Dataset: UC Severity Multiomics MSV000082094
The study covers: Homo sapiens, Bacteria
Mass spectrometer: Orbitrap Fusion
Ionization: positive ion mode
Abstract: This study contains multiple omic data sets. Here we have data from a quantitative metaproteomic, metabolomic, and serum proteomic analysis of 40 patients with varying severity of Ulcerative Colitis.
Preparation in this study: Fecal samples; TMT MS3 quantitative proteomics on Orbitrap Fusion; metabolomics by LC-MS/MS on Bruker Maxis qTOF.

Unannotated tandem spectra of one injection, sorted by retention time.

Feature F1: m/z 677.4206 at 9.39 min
109.100 9 | 179.067 8 | 237.105 11 | 237.138 8 | 247.132 8 |
251.127 8 | 265.138 9 | 506.266 8 | 617.409 20 | 677.423 100

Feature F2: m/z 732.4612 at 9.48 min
123.042 8 | 184.073 60 | 237.105 8 | 260.166 15 | 306.164 31 |
324.188 9 | 409.293 8 | 671.476 9 | 672.442 12 | 732.461 100

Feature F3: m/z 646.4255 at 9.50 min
197.077 10 | 207.135 12 | 234.146 25 | 262.138 9 | 280.149 20 |
281.158 12 | 474.276 12 | 534.296 14 | 586.401 15 | 646.426 100

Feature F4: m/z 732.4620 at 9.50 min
184.073 40 | 237.107 10 | 260.156 8 | 267.112 8 | 288.154 7 |
306.166 23 | 307.175 13 | 560.315 7 | 672.448 15 | 732.463 100

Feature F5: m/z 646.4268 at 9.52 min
207.135 8 | 234.146 25 | 262.144 10 | 280.152 30 | 474.280 11 |
534.300 14 | 586.402 23 | 587.408 9 | 644.409 9 | 646.425 100

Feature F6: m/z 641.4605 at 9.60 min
197.078 18 | 234.142 18 | 260.131 17 | 262.141 28 | 278.135 29 |
280.155 100 | 281.153 19 | 298.164 25 | 477.315 70 | 639.449 22

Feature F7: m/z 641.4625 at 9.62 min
190.156 17 | 223.093 13 | 234.147 19 | 262.142 33 | 280.152 100 |
281.149 14 | 283.114 13 | 297.128 18 | 298.164 24 | 477.319 61

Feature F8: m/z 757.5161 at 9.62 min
157.119 16 | 175.133 15 | 184.071 100 | 339.146 11 | 381.178 10 |
385.176 10 | 389.240 11 | 563.377 11 | 613.563 13 | 755.552 14

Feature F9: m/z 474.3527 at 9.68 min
135.118 7 | 137.059 7 | 155.067 10 | 197.081 8 | 250.097 7 |
305.127 6 | 362.228 58 | 363.230 11 | 417.360 6 | 474.351 100

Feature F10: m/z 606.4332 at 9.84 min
190.120 19 | 217.120 22 | 235.133 29 | 258.147 49 | 276.158 100 |
322.163 42 | 336.179 53 | 364.177 27 | 434.289 53 | 606.431 39

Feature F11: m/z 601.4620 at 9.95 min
118.094 10 | 181.082 19 | 197.075 12 | 237.104 13 | 239.129 10 |
279.118 14 | 286.157 9 | 329.155 17 | 599.469 11 | 601.459 100

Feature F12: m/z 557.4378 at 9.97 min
121.062 8 | 123.043 10 | 127.080 5 | 181.080 7 | 197.080 6 |
209.075 5 | 219.093 7 | 237.108 7 | 253.105 4 | 557.436 100

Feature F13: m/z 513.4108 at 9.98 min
109.069 5 | 123.048 8 | 133.104 7 | 181.082 8 | 193.079 10 |
197.079 12 | 235.130 6 | 237.106 8 | 253.108 8 | 513.408 100

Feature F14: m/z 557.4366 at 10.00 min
138.061 8 | 179.064 7 | 183.064 9 | 193.082 9 | 211.095 14 |
239.084 8 | 255.118 9 | 295.119 8 | 313.159 12 | 557.437 100

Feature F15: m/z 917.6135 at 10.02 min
415.173 95 | 471.235 90 | 472.240 27 | 527.298 100 | 528.299 29 |
581.235 60 | 619.288 35 | 637.298 57 | 638.298 24 | 693.358 33

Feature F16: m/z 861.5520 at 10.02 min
415.176 100 | 416.177 23 | 471.238 70 | 472.243 16 | 527.300 87 |
528.306 20 | 563.227 16 | 581.240 32 | 619.295 15 | 637.301 20

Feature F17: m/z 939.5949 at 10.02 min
471.240 4 | 527.294 4 | 528.307 10 | 581.230 4 | 582.238 6 |
676.364 4 | 694.362 5 | 732.421 3 | 750.433 5 | 939.597 100

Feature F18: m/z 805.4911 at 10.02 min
149.059 20 | 415.171 100 | 416.177 41 | 417.180 13 | 471.240 78 |
472.241 36 | 527.300 72 | 528.309 35 | 563.230 33 | 564.222 14

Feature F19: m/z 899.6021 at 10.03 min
179.063 4 | 211.107 5 | 213.096 5 | 219.171 48 | 221.117 5 |
287.165 4 | 378.197 4 | 594.418 7 | 655.284 4 | 899.607 100

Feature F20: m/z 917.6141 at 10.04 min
415.174 88 | 471.235 100 | 527.297 92 | 528.299 40 | 563.227 28 |
581.235 67 | 582.242 24 | 637.304 53 | 675.349 27 | 693.362 36

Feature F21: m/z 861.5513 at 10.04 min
415.174 100 | 416.174 25 | 471.237 91 | 472.241 28 | 527.298 82 |
528.300 32 | 563.223 27 | 581.240 43 | 619.292 18 | 637.297 16

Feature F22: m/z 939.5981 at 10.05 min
415.178 6 | 416.190 4 | 472.233 4 | 527.296 9 | 528.308 9 |
583.247 5 | 694.370 6 | 732.414 4 | 750.440 4 | 939.598 100

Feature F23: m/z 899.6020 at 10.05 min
125.095 4 | 193.060 3 | 205.112 6 | 219.175 32 | 220.178 15 |
237.142 4 | 327.168 5 | 527.245 3 | 896.597 3 | 899.605 100

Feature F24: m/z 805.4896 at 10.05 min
415.173 100 | 416.176 28 | 471.235 64 | 472.240 22 | 527.298 70 |
528.297 21 | 563.245 18 | 581.240 17 | 619.284 14 | 675.364 13

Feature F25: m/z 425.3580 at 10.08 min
95.085 6 | 119.085 6 | 121.064 10 | 123.042 6 | 179.103 9 |
193.081 6 | 221.112 9 | 223.093 7 | 237.105 6 | 425.360 100

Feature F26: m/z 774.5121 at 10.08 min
123.042 6 | 209.071 6 | 249.121 6 | 306.170 6 | 332.144 6 |
334.167 13 | 342.155 6 | 408.235 9 | 714.497 7 | 774.511 100

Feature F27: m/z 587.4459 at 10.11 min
177.088 100 | 181.085 8 | 193.040 6 | 193.120 27 | 213.075 17 |
214.080 8 | 237.140 6 | 281.172 9 | 309.203 13 | 337.232 10

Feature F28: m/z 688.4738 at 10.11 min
163.068 9 | 193.084 10 | 251.090 19 | 255.120 18 | 309.152 9 |
313.156 12 | 329.154 18 | 628.448 12 | 686.453 22 | 688.468 100

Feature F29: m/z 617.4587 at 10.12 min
177.087 100 | 178.093 10 | 181.084 10 | 193.122 29 | 237.141 8 |
281.174 9 | 309.203 27 | 329.155 11 | 337.231 10 | 345.214 9

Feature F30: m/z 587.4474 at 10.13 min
177.087 100 | 178.089 12 | 191.101 6 | 193.120 34 | 211.060 14 |
221.114 5 | 281.174 9 | 309.203 14 | 337.230 9 | 441.312 7
